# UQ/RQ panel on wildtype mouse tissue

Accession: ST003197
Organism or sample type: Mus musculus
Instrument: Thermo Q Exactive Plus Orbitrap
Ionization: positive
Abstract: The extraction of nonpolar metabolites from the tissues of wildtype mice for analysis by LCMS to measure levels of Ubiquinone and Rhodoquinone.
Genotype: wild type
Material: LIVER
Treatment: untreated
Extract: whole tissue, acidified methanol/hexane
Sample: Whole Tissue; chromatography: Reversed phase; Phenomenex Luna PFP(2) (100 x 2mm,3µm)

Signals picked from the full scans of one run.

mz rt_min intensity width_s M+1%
887.680 6.21 2.5e4 6 -
882.661 6.22 3.7e4 61 -
801.604 6.22 2.1e4 2 -
813.606 6.22 2.0e4 7 -
796.542 6.22 1.6e4 7 -
872.749 6.24 2.0e4 10 -
654.607 6.25 2.9e4 35 -
623.507 6.26 2.1e4 17 42
813.621 6.26 2.0e4 7 -
839.657 6.26 1.8e4 6 -
716.550 6.27 1.7e4 46 -
972.731 6.28 1.8e4 8 60
687.448 6.28 1.8e4 49 -
879.625 6.29 2.9e4 7 -
781.551 6.29 2.4e4 62 -
645.451 6.29 2.4e4 23 55
799.564 6.29 2.1e4 8 -
695.640 6.29 1.8e4 10 -
703.403 6.29 1.8e4 4 -
995.739 6.30 1.8e4 8 58
836.601 6.31 2.5e4 63 -
757.571 6.31 2.4e4 50 -
677.477 6.31 2.2e4 82 -
650.523 6.31 1.8e4 4 -
793.575 6.31 1.6e4 17 -
649.535 6.32 3.6e4 4 -
647.471 6.32 3.6e4 168 46
914.720 6.32 3.0e4 45 -
950.832 6.32 2.9e4 7 34
673.488 6.32 2.6e4 13 51
669.433 6.32 2.6e4 18 -
940.737 6.32 2.3e4 41 -
942.716 6.32 2.2e4 10 -
698.431 6.32 2.2e4 9 -
723.460 6.32 1.8e4 3 66
801.594 6.32 1.7e4 22 -
987.707 6.32 1.7e4 7 56
941.714 6.35 3.4e4 34 -
621.439 6.35 2.9e4 130 -
688.529 6.35 2.1e4 106 -
635.455 6.35 1.9e4 5 -
799.571 6.35 1.9e4 9 -
890.686 6.35 1.9e4 10 -
985.698 6.35 1.8e4 5 -
887.692 6.36 3.0e4 36 -
738.506 6.36 2.2e4 14 -
614.487 6.36 2.0e4 21 -
863.652 6.36 1.9e4 28 61
600.612 6.36 1.8e4 9 -
764.530 6.36 1.8e4 6 76
675.512 6.36 1.7e4 6 -
796.544 6.37 1.6e4 10 -
635.463 6.38 1.8e4 6 -
601.531 6.40 3.9e4 4 -
902.724 6.40 1.9e4 3 -
853.718 6.40 1.6e4 6 72
650.431 6.41 3.1e4 9 -
941.706 6.41 2.7e4 6 -
649.438 6.41 2.5e4 15 -
951.686 6.41 1.8e4 11 -
769.563 6.41 1.8e4 31 -
912.221 6.41 1.7e4 6 -
774.580 6.41 1.7e4 29 -
925.711 6.42 3.2e4 10 -
924.773 6.42 3.0e4 3 -
651.446 6.42 2.0e4 12 -
713.437 6.42 1.9e4 10 -
723.508 6.42 1.8e4 99 -
846.762 6.44 4.1e4 8 51
905.679 6.44 3.3e4 10 -
855.744 6.44 1.9e4 8 61
925.234 6.44 1.8e4 7 72
949.679 6.45 1.6e4 5 -
905.653 6.46 3.6e4 15 63
900.789 6.46 2.0e4 13 -
841.682 6.48 3.1e4 11 61
953.719 6.48 1.7e4 16 64
879.647 6.49 4.1e4 6 -
882.656 6.49 3.3e4 20 -
889.677 6.49 3.3e4 34 -
619.438 6.49 2.0e4 24 -
839.665 6.49 1.7e4 18 -
924.795 6.50 3.2e4 3 -
762.574 6.51 1.8e4 87 -
813.615 6.53 2.3e4 27 -
793.572 6.53 1.7e4 18 -
672.535 6.54 1.9e4 63 -
750.525 6.54 1.6e4 73 77
695.639 6.55 2.0e4 12 -
673.493 6.58 2.2e4 11 -
932.677 6.58 2.1e4 28 -
727.455 6.59 2.5e4 108 -
925.798 6.60 2.9e4 9 55
948.722 6.60 2.1e4 10 -
773.573 6.60 1.7e4 46 -
949.712 6.60 1.6e4 3 -
928.723 6.60 1.6e4 15 -
972.746 6.61 2.7e4 18 -
887.680 6.61 2.6e4 11 -
669.446 6.61 1.9e4 4 -
799.561 6.61 1.8e4 24 -
683.640 6.62 1.9e4 29 -
694.636 6.63 3.4e4 33 -
624.598 6.64 2.1e4 34 -
614.490 6.65 1.7e4 10 -
640.607 6.66 3.6e4 7 -
645.448 6.66 2.1e4 28 -
955.774 6.66 2.1e4 16 79
600.468 6.67 1.9e4 20 -
658.508 6.67 1.9e4 4 -
682.636 6.68 4.1e4 26 -
882.673 6.68 3.3e4 6 -
618.627 6.68 2.5e4 36 48
855.644 6.68 2.0e4 10 -
600.608 6.68 1.8e4 70 -
951.700 6.68 1.7e4 8 -
857.679 6.68 1.7e4 10 -
973.750 6.68 1.6e4 11 -
877.733 6.69 1.8e4 6 -
764.531 6.69 1.7e4 22 -
872.769 6.71 1.8e4 8 -
619.439 6.72 1.7e4 34 -
652.631 6.75 2.7e4 23 -
752.514 6.77 2.0e4 11 -
611.598 6.79 2.0e4 23 -
882.658 6.81 3.2e4 10 -
898.758 6.81 3.1e4 3 -
931.676 6.81 2.9e4 13 -
925.688 6.81 2.3e4 6 -
890.680 6.81 1.9e4 17 -
942.705 6.81 1.6e4 7 -
635.458 6.85 1.9e4 44 -
925.699 6.88 2.4e4 4 -
673.492 6.88 2.1e4 12 -
677.473 6.89 2.5e4 25 -
649.447 6.89 2.4e4 55 -
963.721 6.89 1.8e4 8 -
951.688 6.89 1.7e4 5 -
839.663 6.89 1.7e4 12 -
941.729 6.90 3.1e4 6 -
799.582 6.90 2.2e4 7 -
801.595 6.90 1.8e4 27 -
914.725 6.91 3.1e4 10 -
713.437 6.91 1.8e4 4 -
863.646 6.92 2.0e4 26 -
651.448 6.93 2.5e4 16 -
601.530 6.94 4.2e4 11 -
914.733 6.94 3.8e4 9 -
899.728 6.94 3.0e4 13 -
926.728 6.94 2.6e4 10 -
927.249 6.94 2.6e4 7 70
903.638 6.94 1.9e4 8 -
929.665 6.94 1.8e4 12 -
799.570 6.94 1.8e4 7 -
928.723 6.94 1.8e4 14 -
652.446 6.95 2.9e4 10 -
963.703 6.95 2.3e4 4 -
602.523 6.95 1.7e4 9 -
848.777 6.96 3.9e4 9 -
887.691 6.96 2.8e4 55 -
650.433 6.96 2.0e4 13 -
964.711 6.97 2.3e4 13 73
621.433 6.98 2.3e4 4 -
874.263 6.98 2.0e4 9 -
875.263 6.98 1.8e4 9 85
853.172 6.99 4.2e4 9 -
854.171 6.99 3.9e4 8 83
927.735 6.99 3.2e4 7 -
653.458 6.99 2.1e4 12 -
963.719 6.99 1.7e4 13 -
941.717 7.00 2.9e4 22 67
948.742 7.00 2.7e4 17 -
669.420 7.00 2.5e4 18 -
639.410 7.00 2.0e4 121 -
890.669 7.01 2.2e4 13 -
657.516 7.01 1.9e4 7 -
945.733 7.01 1.8e4 12 -
931.698 7.02 2.8e4 8 53
843.701 7.02 2.2e4 8 -
929.683 7.02 2.1e4 6 -
626.670 7.02 1.6e4 17 -
955.713 7.02 1.6e4 9 -
645.454 7.04 1.9e4 15 -
804.557 7.04 1.7e4 14 -
677.482 7.05 1.7e4 5 -
931.659 7.09 2.1e4 4 -
879.747 7.10 3.0e4 10 -
757.577 7.11 1.7e4 28 -
669.426 7.13 1.9e4 17 42
857.682 7.14 1.9e4 25 -
973.760 7.14 1.8e4 12 -
890.659 7.15 1.7e4 6 -
929.663 7.17 2.3e4 9 -
863.660 7.17 2.0e4 9 -
906.655 7.17 1.9e4 5 -
942.713 7.17 1.6e4 10 -
951.696 7.18 1.9e4 21 -
857.665 7.18 1.8e4 6 -
813.609 7.19 2.1e4 27 -
683.424 7.19 1.7e4 4 -
898.760 7.20 3.1e4 9 -
833.578 7.20 2.8e4 27 -
799.571 7.20 1.7e4 4 -
948.759 7.20 1.7e4 6 -
839.656 7.22 1.9e4 7 -
949.684 7.24 1.7e4 9 -
611.592 7.27 1.7e4 11 -
925.698 7.28 2.7e4 7 -
899.721 7.28 2.0e4 5 -
799.564 7.28 1.9e4 14 -
626.669 7.29 2.6e4 6 55
644.503 7.29 2.4e4 110 -
635.461 7.30 1.8e4 17 -
805.564 7.30 1.7e4 46 -
932.677 7.31 2.0e4 9 -
693.472 7.32 1.7e4 30 -
890.677 7.33 1.9e4 17 -
773.575 7.33 1.7e4 7 -
659.515 7.34 1.9e4 10 -
870.722 7.36 4.0e4 61 -
882.658 7.36 3.4e4 28 -
927.682 7.36 2.1e4 3 -
858.679 7.36 1.6e4 6 -
677.481 7.37 1.9e4 14 -
801.594 7.39 2.4e4 11 -
855.637 7.39 2.1e4 16 -
672.526 7.39 2.0e4 13 -
752.510 7.39 1.8e4 31 -
856.573 7.39 1.6e4 7 -
929.675 7.42 2.0e4 12 -
635.458 7.42 1.8e4 17 -
856.596 7.43 1.7e4 6 -
813.609 7.44 2.3e4 14 -
863.647 7.45 1.9e4 12 -
947.731 7.45 1.7e4 6 -
839.654 7.46 1.7e4 8 -
757.574 7.48 1.9e4 9 -
908.808 7.49 4.4e4 4 -
949.758 7.49 3.4e4 4 -
902.837 7.50 3.3e4 7 -
914.722 7.50 3.0e4 28 -
879.645 7.50 2.8e4 25 -
677.471 7.50 2.5e4 27 -
855.638 7.51 1.9e4 5 -
679.481 7.52 2.9e4 93 -
621.432 7.52 2.3e4 6 39
942.754 7.52 2.2e4 6 -
799.575 7.52 1.9e4 10 -
965.720 7.52 1.9e4 19 -
774.581 7.52 1.7e4 48 -
863.657 7.53 2.1e4 16 -
857.664 7.53 1.8e4 9 64
672.536 7.53 1.7e4 17 -
908.692 7.54 4.0e4 7 -
951.704 7.54 2.1e4 16 -
950.766 7.54 2.1e4 12 -
837.603 7.54 1.9e4 5 -
773.568 7.54 1.8e4 4 -
949.746 7.55 2.9e4 5 -
614.488 7.55 1.7e4 30 -
857.674 7.57 1.7e4 3 -
653.453 7.58 3.5e4 16 36
669.421 7.58 2.7e4 31 -
737.538 7.58 1.9e4 13 -
651.452 7.59 4.0e4 18 -
929.265 7.59 2.1e4 7 117
675.500 7.59 1.6e4 33 31
967.728 7.62 1.9e4 17 -
927.705 7.63 3.9e4 30 -
941.725 7.63 3.8e4 7 -
914.730 7.63 3.8e4 7 -
887.700 7.63 3.4e4 3 -
906.662 7.63 2.8e4 49 -
932.681 7.63 2.5e4 41 -
942.715 7.63 2.2e4 18 -
944.721 7.63 2.1e4 59 -
947.693 7.63 2.0e4 9 -
953.722 7.63 2.0e4 15 -
773.574 7.63 1.9e4 21 -
659.518 7.63 1.8e4 9 -
673.488 7.64 2.3e4 47 46
940.735 7.66 2.8e4 62 -
631.481 7.66 2.1e4 28 -
769.568 7.66 1.8e4 41 -
900.754 7.66 1.7e4 5 -
929.684 7.66 1.6e4 5 -
949.739 7.67 2.6e4 5 -
856.762 7.67 2.3e4 2 -
943.712 7.69 2.3e4 4 -
890.661 7.69 1.6e4 12 -
792.575 7.69 1.6e4 13 -
929.660 7.71 2.3e4 6 -
677.482 7.71 1.9e4 6 -
669.428 7.75 1.9e4 8 -
659.531 7.75 1.7e4 8 -
889.676 7.76 3.8e4 65 -
881.663 7.76 3.6e4 5 62
799.570 7.76 2.2e4 27 -
872.748 7.78 2.0e4 10 -
855.629 7.82 2.0e4 8 -
641.357 7.82 1.9e4 7 -
611.598 7.82 1.9e4 57 -
925.698 7.83 3.6e4 12 -
887.692 7.83 3.1e4 19 -
813.615 7.83 2.7e4 35 -
929.665 7.83 2.6e4 17 -
841.695 7.83 2.4e4 85 -
645.455 7.83 2.4e4 41 -
657.510 7.83 2.3e4 70 -
863.647 7.83 2.1e4 12 -
604.619 7.83 2.0e4 17 -
658.513 7.83 2.0e4 105 -
732.556 7.83 2.0e4 32 -
600.611 7.83 1.9e4 32 -
967.713 7.83 1.9e4 18 -
827.605 7.83 1.8e4 19 -
880.651 7.83 1.8e4 18 -
771.583 7.83 1.8e4 7 -
928.712 7.83 1.8e4 6 -
635.454 7.83 1.7e4 6 -
857.661 7.84 2.0e4 9 -
837.599 7.84 1.7e4 20 -
775.575 7.85 1.7e4 93 -
769.568 7.85 1.7e4 13 -
879.649 7.86 2.7e4 6 -
916.692 7.86 2.3e4 14 -
856.571 7.86 1.9e4 21 -
949.697 7.88 2.0e4 7 -
744.568 7.88 1.7e4 58 -
772.598 7.89 1.8e4 50 -
635.459 7.90 1.8e4 25 -
752.511 7.91 2.0e4 33 -
672.535 7.91 2.0e4 21 -
751.533 7.91 1.7e4 7 -
925.693 7.95 2.6e4 5 -
610.589 7.96 3.6e4 4 -
836.604 7.96 2.1e4 53 -
677.478 7.96 2.0e4 15 -
649.448 7.97 2.0e4 17 -
839.663 7.97 1.8e4 25 -
863.651 7.98 2.2e4 3 -
929.678 7.98 2.1e4 5 -
732.556 7.98 2.1e4 10 -
797.548 7.98 1.8e4 6 69
947.707 7.98 1.7e4 7 -
830.553 7.98 1.6e4 6 -
604.618 7.98 1.6e4 5 -
610.596 8.02 3.6e4 19 -
951.693 8.02 2.0e4 8 -
768.551 8.02 1.9e4 49 -
949.685 8.02 1.7e4 4 -
857.683 8.03 1.6e4 2 -
669.422 8.03 2.3e4 15 -
889.665 8.04 3.0e4 1 -
925.690 8.04 2.8e4 3 63
940.741 8.04 2.7e4 6 -
649.447 8.04 1.8e4 2 -
837.609 8.04 1.8e4 5 -
839.644 8.04 1.8e4 1 -
926.710 8.04 1.6e4 2 -
924.754 8.05 2.7e4 2 -
645.445 8.05 2.1e4 2 -
757.575 8.05 1.9e4 23 -
856.573 8.05 1.8e4 2 -
942.719 8.05 1.8e4 12 -
857.676 8.05 1.7e4 1 71
768.549 8.06 2.1e4 11 -
756.555 8.06 2.0e4 39 -
773.569 8.06 1.9e4 2 -
928.712 8.06 1.8e4 9 -
619.434 8.06 1.7e4 3 -
944.717 8.06 1.7e4 4 -
863.655 8.06 2.1e4 3 62
635.460 8.06 1.8e4 4 -
951.700 8.07 2.2e4 5 -
929.666 8.07 2.1e4 5 -
775.574 8.07 1.8e4 8 -
773.567 8.07 1.8e4 2 -
752.511 8.07 1.7e4 1 -
947.707 8.07 1.6e4 2 -
669.424 8.07 2.1e4 7 -
600.608 8.07 1.6e4 7 -
857.665 8.08 2.5e4 2 -
953.708 8.08 2.1e4 1 -
949.679 8.08 1.7e4 2 -
675.503 8.08 1.6e4 6 -
903.642 8.08 1.9e4 1 -
756.552 8.08 1.8e4 5 -
856.570 8.08 2.2e4 4 -
799.571 8.08 1.9e4 4 -
945.717 8.08 1.8e4 8 -
924.763 8.08 3.6e4 25 -
890.665 8.08 2.2e4 5 -
887.703 8.08 2.2e4 1 -
857.680 8.08 2.1e4 1 -
769.565 8.08 1.7e4 4 -
649.452 8.09 1.9e4 5 -
752.516 8.10 1.9e4 1 -
923.747 8.10 4.2e4 2 -
887.689 8.10 2.8e4 1 -
